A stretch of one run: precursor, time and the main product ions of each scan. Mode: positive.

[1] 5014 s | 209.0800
{191.133, 1000}, {149.124, 741}, {167.141, 409}, {152.138, 253}, {163.125, 44}, {168.137, 35}
{153.006, 33}, {164.136, 27}, {150.183, 24}

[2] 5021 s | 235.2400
{138.138, 1000}, {193.170, 755}, {132.172, 356}, {152.178, 111}, {176.218, 79}, {123.111, 44}
{135.083, 41}, {124.153, 37}, {121.107, 36}, {139.000, 34}, {220.187, 28}, {108.133, 23}

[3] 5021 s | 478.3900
{419.852, 1000}, {322.915, 282}, {360.838, 238}, {418.856, 152}, {304.904, 121}, {102.128, 50}
{437.864, 45}, {263.901, 32}, {167.994, 30}, {123.116, 22}, {359.841, 21}, {436.861, 21}

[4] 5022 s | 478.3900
{460.528, 1000}, {461.523, 655}, {393.272, 326}, {459.738, 247}, {419.467, 202}, {442.452, 183}
{415.470, 176}, {443.502, 140}, {434.742, 104}, {394.131, 104}, {361.287, 89}, {357.302, 87}
{390.798, 83}, {405.489, 77}, {417.707, 75}, {435.781, 68}, {318.296, 66}, {365.401, 65}
{362.261, 62}, {394.981, 61}, {462.483, 60}, {397.286, 60}

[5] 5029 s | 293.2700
{164.143, 1000}, {236.212, 980}, {138.128, 892}, {124.112, 577}, {221.201, 549}, {153.139, 548}
{178.159, 468}, {250.228, 370}, {98.097, 250}, {276.245, 202}, {139.123, 183}, {140.143, 179}
{181.169, 175}, {193.169, 140}, {179.154, 130}, {141.139, 116}, {233.201, 103}, {123.080, 92}
{113.107, 85}, {275.197, 78}, {140.107, 77}, {154.122, 73}

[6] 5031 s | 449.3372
{179.027, 1000}, {95.086, 604}, {109.101, 586}, {99.078, 564}, {330.893, 550}, {138.000, 539}
{418.390, 476}, {112.975, 446}, {386.277, 444}, {118.898, 418}, {225.225, 402}, {248.056, 391}
{368.430, 391}

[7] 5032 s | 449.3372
{431.529, 1000}, {391.383, 199}, {389.282, 179}, {433.357, 179}, {432.405, 172}, {413.456, 104}
{367.426, 83}, {365.405, 80}, {407.463, 76}, {291.306, 66}, {390.210, 53}, {364.204, 52}
{336.305, 49}, {279.284, 46}, {414.422, 45}, {305.252, 43}, {440.465, 40}, {307.125, 36}
{375.383, 34}, {406.651, 34}, {335.331, 30}, {441.369, 30}

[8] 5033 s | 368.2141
{132.120, 1000}, {351.382, 87}, {308.314, 55}, {349.886, 49}, {310.216, 34}, {132.834, 29}
{283.179, 24}, {309.208, 21}

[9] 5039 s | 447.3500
{289.196, 1000}, {431.398, 488}, {362.315, 104}, {389.383, 65}, {388.663, 42}, {149.165, 39}
{411.689, 37}, {363.112, 29}, {286.337, 28}, {308.103, 28}, {432.208, 25}, {405.445, 24}
{439.047, 23}, {406.294, 21}, {290.147, 21}

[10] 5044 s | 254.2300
{139.147, 1000}, {194.211, 983}, {140.163, 441}, {141.177, 307}, {218.232, 152}, {208.150, 100}
{169.147, 91}, {137.128, 77}, {136.168, 69}, {164.177, 46}, {166.042, 38}

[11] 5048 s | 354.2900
{103.119, 1000}, {175.161, 746}, {337.410, 445}, {335.311, 27}

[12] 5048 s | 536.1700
{299.062, 1000}, {476.870, 736}, {415.036, 526}, {281.051, 522}, {149.045, 396}, {417.857, 369}
{359.028, 156}, {167.055, 153}, {344.976, 130}, {320.919, 121}, {221.084, 98}, {223.064, 96}
{451.862, 95}, {503.107, 88}, {358.843, 80}, {322.915, 69}, {341.018, 67}, {476.758, 67}
{434.860, 66}, {302.908, 59}, {239.094, 58}, {433.852, 43}

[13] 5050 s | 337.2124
{319.395, 1000}, {279.220, 138}, {278.315, 68}, {251.991, 65}, {193.079, 49}, {253.132, 48}
{299.007, 44}, {180.891, 42}, {138.021, 41}, {123.163, 39}, {292.307, 34}, {193.901, 33}
{134.044, 32}, {200.153, 32}, {249.198, 31}, {325.212, 25}, {260.801, 23}, {323.348, 21}

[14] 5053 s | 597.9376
{579.672, 1000}, {580.725, 880}, {513.200, 655}, {581.739, 599}, {538.267, 577}, {540.542, 457}
{537.567, 383}, {562.797, 324}, {539.515, 289}, {509.661, 207}, {554.405, 175}, {568.359, 157}
{452.730, 155}, {589.335, 132}, {394.431, 126}, {536.712, 124}, {451.397, 111}, {541.617, 109}
{545.615, 106}, {480.514, 103}, {522.457, 97}, {341.333, 79}

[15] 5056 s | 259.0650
{162.127, 1000}, {229.242, 517}, {217.166, 399}, {242.248, 304}, {159.180, 161}, {215.276, 155}
{144.130, 151}, {177.229, 94}, {216.208, 82}, {154.185, 59}, {175.175, 54}, {217.773, 45}
{213.219, 42}, {155.090, 40}, {208.084, 34}, {111.152, 34}, {114.047, 32}, {211.231, 31}

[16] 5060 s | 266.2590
{180.215, 1000}, {209.255, 914}, {194.220, 543}, {248.246, 184}, {181.037, 117}, {249.141, 78}
{206.172, 77}, {168.023, 48}, {126.064, 44}, {195.236, 34}, {170.175, 31}, {238.243, 22}

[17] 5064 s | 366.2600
{154.120, 1000}, {348.301, 269}, {123.116, 246}, {281.115, 225}, {106.952, 191}, {95.085, 189}
{309.341, 188}, {287.291, 175}, {164.025, 171}, {260.862, 170}, {241.208, 168}, {172.827, 158}
{103.941, 153}

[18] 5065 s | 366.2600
{306.331, 1000}, {154.195, 383}, {308.369, 379}, {307.273, 355}, {309.076, 235}, {291.292, 219}
{281.313, 210}, {267.280, 186}, {303.243, 143}, {324.364, 140}, {261.313, 123}, {309.749, 116}
{364.382, 85}, {321.275, 80}, {164.163, 75}, {156.178, 71}, {304.353, 66}, {153.192, 65}

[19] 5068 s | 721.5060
{703.826, 1000}, {184.157, 584}, {704.757, 523}, {661.660, 521}, {595.437, 470}, {702.900, 427}
{663.549, 286}, {636.621, 241}, {635.966, 229}, {664.313, 201}, {597.731, 136}, {712.292, 135}
{658.380, 133}, {637.369, 128}, {580.822, 124}, {685.623, 124}, {617.033, 123}, {596.426, 119}
{708.513, 117}, {310.347, 114}, {579.445, 112}, {662.779, 107}

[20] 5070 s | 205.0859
{163.036, 1000}, {149.176, 836}, {187.203, 678}, {164.018, 437}, {188.218, 193}, {149.865, 96}
{109.104, 86}, {189.008, 82}, {148.186, 47}, {160.861, 27}

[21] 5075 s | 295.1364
{139.972, 1000}, {141.140, 944}, {183.220, 483}, {259.741, 459}, {209.264, 274}, {206.956, 217}
{138.019, 197}, {155.978, 162}, {189.208, 93}, {95.108, 88}

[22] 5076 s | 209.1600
{191.199, 1000}, {149.112, 649}, {167.035, 315}, {192.214, 62}, {150.164, 42}, {163.108, 33}
{167.932, 28}, {165.208, 24}, {153.172, 21}

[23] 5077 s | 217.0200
{157.195, 1000}, {176.073, 597}, {155.163, 233}, {171.062, 169}, {200.219, 122}, {147.072, 100}
{131.075, 98}, {172.067, 73}, {114.141, 59}, {129.132, 49}, {174.179, 45}, {160.137, 42}
{180.115, 42}, {166.157, 39}, {181.852, 34}, {113.030, 30}, {120.027, 28}, {84.964, 24}
{145.109, 23}, {183.911, 23}

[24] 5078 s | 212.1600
{155.202, 1000}, {140.128, 414}, {126.083, 319}, {111.993, 63}, {167.193, 50}, {184.143, 47}
{171.138, 41}, {166.146, 26}

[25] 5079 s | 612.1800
{357.067, 1000}, {355.070, 637}, {356.070, 351}, {221.084, 217}, {299.062, 165}, {239.095, 153}
{285.009, 151}, {149.044, 142}, {417.035, 121}, {301.058, 111}, {287.006, 102}, {281.051, 90}
{402.982, 90}, {223.080, 87}, {420.991, 72}, {283.047, 68}, {167.055, 60}, {300.062, 58}
{222.084, 56}, {241.091, 55}, {286.009, 55}, {415.035, 52}

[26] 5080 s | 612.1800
{357.188, 1000}, {355.207, 665}, {356.183, 428}, {594.684, 166}, {579.187, 145}, {595.572, 122}
{593.746, 104}, {527.298, 65}, {281.202, 60}, {371.313, 54}, {373.274, 53}, {552.339, 49}
{553.494, 47}, {576.668, 38}, {221.119, 36}, {491.433, 35}, {357.978, 33}, {554.498, 32}
{372.387, 29}, {567.541, 25}, {442.166, 21}

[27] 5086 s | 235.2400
{138.142, 1000}, {193.075, 645}, {175.165, 376}, {136.167, 230}, {177.177, 165}, {138.924, 71}
{165.194, 66}, {180.147, 47}, {119.059, 45}, {219.007, 32}, {193.883, 31}, {207.107, 29}
{167.122, 29}, {153.865, 21}, {166.108, 21}, {202.253, 21}

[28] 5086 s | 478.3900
{419.852, 1000}, {322.915, 325}, {360.839, 287}, {304.904, 153}, {102.128, 76}, {418.857, 58}
{107.967, 37}, {263.902, 34}, {437.865, 31}, {167.993, 28}, {394.838, 21}, {281.909, 21}

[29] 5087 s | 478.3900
{460.563, 1000}, {461.493, 546}, {459.456, 306}, {393.268, 298}, {419.216, 169}, {418.348, 164}
{443.042, 139}, {361.327, 77}, {362.175, 74}, {394.174, 71}, {437.324, 69}, {415.276, 64}
{435.403, 63}, {309.179, 49}, {436.486, 48}, {338.211, 46}, {364.749, 43}, {434.511, 43}
{374.418, 42}, {405.417, 41}, {402.359, 39}, {444.058, 38}

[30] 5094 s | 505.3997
{447.386, 1000}, {488.525, 778}, {420.327, 655}, {445.535, 481}, {497.433, 458}, {446.531, 456}
{489.317, 390}, {283.267, 355}, {463.405, 352}, {486.859, 281}, {469.542, 279}, {421.132, 256}
{387.341, 250}, {448.483, 215}, {389.448, 178}, {379.353, 178}, {417.388, 175}, {460.242, 164}
{405.766, 164}, {305.357, 158}, {337.655, 137}, {343.335, 130}

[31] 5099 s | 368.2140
{132.156, 1000}, {350.398, 187}, {308.334, 68}, {351.353, 46}, {326.379, 34}, {332.403, 32}

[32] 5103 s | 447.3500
{289.155, 1000}, {141.102, 610}, {431.233, 503}, {307.293, 332}, {429.493, 218}, {85.113, 161}
{235.224, 138}, {430.329, 120}, {362.301, 74}, {389.321, 68}, {387.260, 65}, {149.062, 50}
{363.161, 42}, {167.166, 37}, {388.246, 26}, {419.435, 24}

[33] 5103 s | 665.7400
{665.736, 1000}, {352.393, 169}, {646.721, 75}, {647.726, 54}, {353.397, 48}, {356.388, 22}

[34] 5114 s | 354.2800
{103.128, 1000}, {175.160, 696}, {337.370, 399}, {118.149, 371}, {294.304, 24}, {335.245, 23}

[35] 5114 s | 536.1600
{299.062, 1000}, {476.870, 757}, {281.051, 516}, {415.036, 497}, {149.045, 403}, {417.857, 340}
{359.029, 163}, {167.055, 157}, {344.976, 127}, {320.919, 121}, {503.107, 103}, {451.863, 97}
{223.063, 90}, {221.084, 84}, {358.844, 84}, {476.759, 79}, {322.915, 69}, {434.859, 66}
{239.094, 66}, {341.018, 60}, {302.908, 58}, {433.852, 50}

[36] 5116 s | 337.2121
{277.296, 1000}, {179.167, 659}, {279.253, 473}, {263.329, 396}, {252.111, 361}, {280.351, 340}
{253.285, 298}, {251.278, 191}, {255.224, 188}, {175.102, 180}, {224.988, 168}, {197.198, 162}
{300.803, 159}, {318.781, 156}, {294.234, 149}, {292.353, 130}, {185.206, 128}, {205.252, 114}
{236.224, 111}, {100.942, 110}, {293.329, 107}, {321.247, 91}

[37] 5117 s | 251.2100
{233.260, 1000}, {194.210, 595}, {234.265, 564}, {124.163, 438}, {139.178, 280}, {180.148, 223}
{195.220, 134}, {140.178, 118}, {152.197, 110}, {123.123, 76}, {205.137, 62}, {166.146, 61}
{210.199, 53}, {136.156, 46}, {207.210, 30}, {181.031, 29}, {235.201, 24}, {163.177, 21}

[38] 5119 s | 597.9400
{579.685, 1000}, {580.566, 661}, {538.314, 464}, {581.760, 437}, {539.504, 224}, {512.886, 213}
{513.551, 198}, {562.943, 165}, {553.694, 150}, {555.605, 115}, {516.528, 114}, {313.325, 110}
{480.447, 110}, {541.716, 105}, {556.539, 103}, {561.988, 91}, {453.498, 87}, {540.390, 82}
{563.721, 80}, {411.485, 80}, {567.640, 76}, {436.063, 73}

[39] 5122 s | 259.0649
{162.191, 1000}, {185.205, 603}, {229.289, 413}, {199.207, 378}, {200.144, 368}, {198.216, 346}
{202.109, 330}, {242.297, 312}, {230.261, 149}, {129.142, 145}, {159.104, 76}, {201.049, 71}
{214.193, 68}, {189.216, 56}, {213.255, 53}, {124.166, 52}, {146.982, 46}, {119.144, 46}
{196.192, 43}, {216.197, 39}, {161.098, 32}, {239.252, 31}

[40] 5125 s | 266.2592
{209.248, 1000}, {167.214, 864}, {152.186, 263}, {248.302, 201}, {181.141, 116}, {249.258, 104}
{206.217, 81}, {126.143, 64}, {193.189, 50}, {224.239, 40}, {138.185, 26}, {139.130, 22}
{168.059, 21}

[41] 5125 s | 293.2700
{236.212, 1000}, {164.143, 967}, {138.128, 898}, {153.138, 683}, {124.112, 678}, {221.201, 532}
{178.159, 515}, {250.227, 459}, {98.097, 334}, {276.244, 225}, {140.143, 223}, {139.123, 200}
{179.154, 191}, {193.170, 143}, {233.202, 142}, {181.169, 131}, {141.139, 119}, {140.107, 85}
{113.107, 78}, {154.122, 68}, {204.176, 63}, {176.972, 58}

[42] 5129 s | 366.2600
{154.120, 1000}, {281.117, 290}, {268.301, 285}, {109.102, 274}, {348.216, 241}, {306.156, 201}
{227.994, 174}, {313.813, 170}, {137.840, 170}, {190.158, 162}, {321.004, 161}, {296.354, 154}

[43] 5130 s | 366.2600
{349.432, 1000}, {279.345, 324}, {309.299, 318}, {154.968, 167}, {281.259, 137}, {247.769, 134}
{350.054, 128}, {239.203, 109}, {180.234, 104}, {330.210, 99}, {235.214, 94}, {237.291, 94}
{280.256, 86}, {305.183, 82}, {230.176, 81}, {209.266, 77}, {168.165, 72}, {322.220, 71}
{323.375, 64}, {313.790, 61}, {339.394, 60}, {254.763, 56}

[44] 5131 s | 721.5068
{184.073, 1000}, {185.077, 81}, {469.194, 55}, {595.342, 43}, {533.379, 41}, {597.478, 36}
{489.034, 34}, {112.039, 32}, {95.085, 32}, {598.157, 30}, {517.186, 29}, {454.543, 29}
{577.381, 28}, {249.000, 28}, {301.230, 27}, {159.963, 27}, {201.037, 26}, {224.261, 25}
{140.171, 24}, {91.080, 22}

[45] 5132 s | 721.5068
{703.828, 1000}, {704.732, 736}, {661.500, 710}, {702.938, 670}, {595.630, 556}, {184.098, 480}
{636.286, 398}, {677.687, 380}, {663.740, 365}, {662.214, 307}, {685.747, 279}, {663.074, 263}
{637.182, 249}, {421.495, 218}, {679.727, 217}, {605.665, 216}, {184.906, 211}, {639.396, 207}
{597.712, 196}, {678.748, 194}, {664.648, 194}, {686.966, 189}

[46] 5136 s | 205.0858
{163.182, 1000}, {149.179, 702}, {187.209, 516}, {164.133, 267}, {121.006, 237}, {177.063, 222}
{104.136, 156}, {135.054, 126}, {123.151, 117}, {162.203, 108}, {105.131, 64}, {87.047, 28}

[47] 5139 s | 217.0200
{217.018, 1000}, {158.948, 61}, {155.070, 55}, {157.934, 31}, {173.081, 26}, {158.012, 20}
{175.985, 14}, {111.044, 12}, {199.097, 10}, {114.091, 10}, {156.102, 10}, {157.096, 9}
{173.054, 9}, {189.090, 9}, {98.975, 8}, {112.076, 7}, {125.059, 7}, {174.972, 6}
{176.025, 6}, {175.113, 6}, {161.061, 6}, {136.998, 5}

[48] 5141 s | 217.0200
{157.180, 1000}, {176.194, 543}, {199.182, 489}, {158.203, 422}, {173.135, 150}, {200.212, 147}
{117.128, 103}, {189.982, 58}, {181.216, 49}, {139.161, 48}, {144.135, 44}, {87.986, 40}
{165.136, 22}

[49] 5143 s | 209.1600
{191.085, 1000}, {149.053, 782}, {167.084, 384}, {152.142, 256}, {151.158, 126}, {192.137, 114}
{135.116, 56}, {122.916, 34}, {182.182, 27}, {152.855, 23}

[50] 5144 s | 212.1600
{155.153, 1000}, {140.145, 675}, {154.161, 519}, {194.188, 381}, {126.165, 349}, {195.202, 301}
{141.042, 67}, {86.091, 53}, {156.192, 49}, {127.156, 37}, {138.095, 33}, {176.162, 31}
{116.141, 30}, {182.228, 22}

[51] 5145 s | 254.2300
{237.289, 1000}, {138.142, 957}, {178.177, 562}, {152.184, 509}, {179.197, 397}, {155.189, 254}
{212.269, 222}, {141.170, 102}, {222.274, 73}, {238.181, 63}, {198.124, 45}, {167.112, 44}
{170.153, 35}, {212.944, 32}, {166.062, 31}, {220.226, 28}

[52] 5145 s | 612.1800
{357.067, 1000}, {355.069, 587}, {356.070, 410}, {221.084, 215}, {299.061, 176}, {149.045, 143}
{239.095, 141}, {417.034, 123}, {285.009, 113}, {301.059, 106}, {287.007, 98}, {223.081, 95}
{281.051, 86}, {222.085, 70}, {402.981, 70}, {420.992, 70}, {286.009, 58}, {491.052, 51}
{167.055, 49}, {300.062, 47}, {241.090, 45}, {283.049, 38}

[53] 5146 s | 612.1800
{357.161, 1000}, {355.187, 575}, {356.180, 293}, {595.553, 171}, {373.297, 112}, {579.319, 98}
{593.855, 91}, {594.699, 78}, {527.271, 65}, {283.204, 51}, {552.484, 41}, {221.230, 29}
{311.367, 27}, {282.165, 27}, {491.354, 25}, {267.144, 24}, {441.890, 23}, {469.430, 22}
{281.117, 21}, {417.132, 21}

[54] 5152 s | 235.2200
{118.138, 1000}, {193.088, 181}, {138.101, 160}, {217.225, 112}, {132.155, 76}, {218.238, 69}
{175.178, 69}, {136.156, 48}, {207.259, 23}, {179.171, 21}

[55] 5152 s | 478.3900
{419.852, 1000}, {322.914, 321}, {360.839, 310}, {304.904, 156}, {418.856, 79}, {102.128, 34}
{437.864, 33}, {263.902, 26}, {436.853, 22}, {123.118, 21}

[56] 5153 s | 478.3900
{460.690, 1000}, {461.511, 653}, {418.680, 230}, {393.437, 213}, {419.856, 211}, {394.124, 198}
{459.787, 179}, {443.347, 175}, {433.429, 128}, {437.373, 101}, {434.273, 96}, {421.780, 96}
{361.178, 89}, {462.444, 82}, {422.675, 80}, {469.547, 78}, {347.360, 70}, {350.382, 61}
{431.902, 58}, {364.086, 56}, {464.031, 54}, {359.166, 50}

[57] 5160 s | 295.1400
{238.281, 1000}, {277.258, 636}, {196.226, 253}, {180.202, 211}, {239.193, 74}, {252.285, 69}
{197.234, 68}, {138.162, 61}, {221.231, 37}, {161.199, 30}, {261.293, 30}, {220.243, 28}
{253.247, 26}, {249.290, 24}, {184.152, 23}, {199.227, 21}

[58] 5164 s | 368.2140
{132.150, 1000}, {350.366, 164}, {351.321, 59}, {308.334, 55}, {310.212, 38}, {283.183, 28}

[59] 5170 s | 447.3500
{289.216, 1000}, {141.122, 430}, {431.276, 318}, {307.333, 316}, {429.500, 192}, {362.100, 113}
{430.467, 93}, {149.007, 80}, {387.450, 71}, {235.246, 52}, {389.349, 42}, {388.361, 31}
{363.164, 28}, {439.363, 28}, {83.056, 22}, {359.404, 21}

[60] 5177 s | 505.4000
{487.563, 1000}, {447.368, 393}, {497.155, 330}, {488.476, 296}, {463.491, 195}, {445.289, 183}
{417.421, 129}, {446.208, 100}, {313.832, 87}, {421.403, 83}, {477.894, 79}, {332.374, 78}
{379.460, 77}, {460.542, 76}, {420.192, 64}, {496.401, 64}, {415.399, 64}, {341.211, 63}
{449.532, 54}, {207.240, 51}, {305.772, 50}, {401.278, 47}

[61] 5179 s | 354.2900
{103.093, 1000}, {175.118, 784}, {337.342, 487}, {118.138, 378}, {294.334, 29}

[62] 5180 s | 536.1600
{299.061, 1000}, {476.870, 823}, {415.036, 525}, {281.051, 515}, {149.045, 383}, {417.857, 359}
{167.055, 157}, {320.919, 155}, {359.028, 153}, {344.976, 136}, {451.862, 107}, {221.084, 103}
{223.063, 92}, {503.107, 85}, {358.844, 79}, {476.758, 75}, {322.915, 73}, {434.860, 67}
{239.094, 64}, {302.908, 63}, {341.017, 58}, {433.852, 49}

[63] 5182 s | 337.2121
{319.343, 1000}, {277.306, 269}, {320.319, 183}, {279.292, 112}, {291.239, 91}, {293.204, 65}
{240.267, 57}, {217.254, 35}, {309.306, 35}, {237.787, 32}, {278.211, 31}, {329.117, 30}
{180.819, 29}, {93.074, 26}, {256.234, 25}, {294.309, 23}

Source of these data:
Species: Homo sapiens
Acquired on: LTQ Orbitrap Velos
Run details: method: lipidomics LC-MS/MS positive mode, HSS T3 column, LTQ Orbitrap Velos; treatment: icMERS-CoV infection; time: 0 h; material: primary human airway epithelial cells
Title: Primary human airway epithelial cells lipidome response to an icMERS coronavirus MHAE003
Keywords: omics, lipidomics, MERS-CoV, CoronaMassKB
